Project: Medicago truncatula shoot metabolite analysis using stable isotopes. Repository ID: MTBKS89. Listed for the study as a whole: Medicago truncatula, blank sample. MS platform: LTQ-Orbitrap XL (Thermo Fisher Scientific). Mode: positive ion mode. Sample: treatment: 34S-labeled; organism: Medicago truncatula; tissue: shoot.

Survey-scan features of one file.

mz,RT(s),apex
321.034,318,1.8e5
226.951,318,1.5e5
188.052,318,1.1e5
200.041,318,9.5e4
546.823,319,3.0e5
310.913,319,2.5e5
462.862,319,2.4e5
614.811,319,1.9e5
178.059,319,1.9e5
378.900,319,1.7e5
530.849,319,1.4e5
284.002,319,1.2e5
766.759,319,1.1e5
351.989,319,9.8e4
682.798,319,9.7e4
174.938,321,6.1e5
478.836,321,5.8e5
394.874,321,4.7e5
798.707,321,3.1e5
630.785,321,3.0e5
714.746,321,2.9e5
294.196,321,2.2e5
367.963,321,2.1e5
782.733,321,2.0e5
698.772,321,1.9e5
866.695,321,1.9e5
950.656,321,1.7e5
850.721,321,1.1e5
480.834,321,1.1e5
934.682,321,1.1e5
519.912,321,1.0e5
328.885,321,1.0e5
716.744,321,9.8e4
435.951,321,9.5e4
587.900,321,9.4e4
1018.644,321,9.4e4
296.192,322,6.0e5
214.838,324,4.9e5
198.864,324,4.4e5
366.787,324,4.3e5
282.825,324,4.2e5
434.774,324,3.6e5
350.813,324,3.5e5
518.736,324,3.0e5
450.748,324,3.0e5
298.799,324,2.7e5
266.852,324,2.7e5
586.723,324,2.4e5
502.762,324,2.3e5
418.800,324,2.3e5
602.697,324,2.3e5
654.711,324,2.2e5
334.839,324,1.8e5
534.710,324,1.8e5
382.761,324,1.7e5
754.647,324,1.7e5
738.672,324,1.6e5
822.634,324,1.5e5
570.749,324,1.4e5
212.842,324,1.4e5
618.671,324,1.3e5
196.868,324,1.1e5
368.785,324,1.0e5
201.089,325,3.9e5
670.685,325,2.3e5
686.659,325,1.7e5
364.791,325,1.4e5
906.596,325,1.1e5
770.620,325,1.1e5
838.608,325,1.1e5
806.660,325,1.0e5
604.695,325,1.0e5
564.795,327,1.4e5
800.705,327,1.2e5
646.759,328,5.8e5
730.720,328,5.5e5
562.797,328,5.3e5
344.859,328,4.1e5
882.669,328,2.8e5
732.718,328,2.4e5
966.630,328,2.3e5
1050.592,328,1.6e5
968.629,328,1.5e5
1052.590,328,1.1e5
864.649,328,1.0e5
705.712,328,9.6e4
830.655,330,6.6e5
814.681,330,5.2e5
898.643,330,4.8e5
429.240,330,3.5e5
108.949,330,2.2e5
412.846,330,2.0e5
789.674,330,1.5e5
1034.618,330,1.4e5
603.874,330,1.3e5
754.681,330,1.2e5
865.648,330,1.1e5
823.667,330,1.1e5
713.699,330,1.0e5
687.835,330,9.8e4
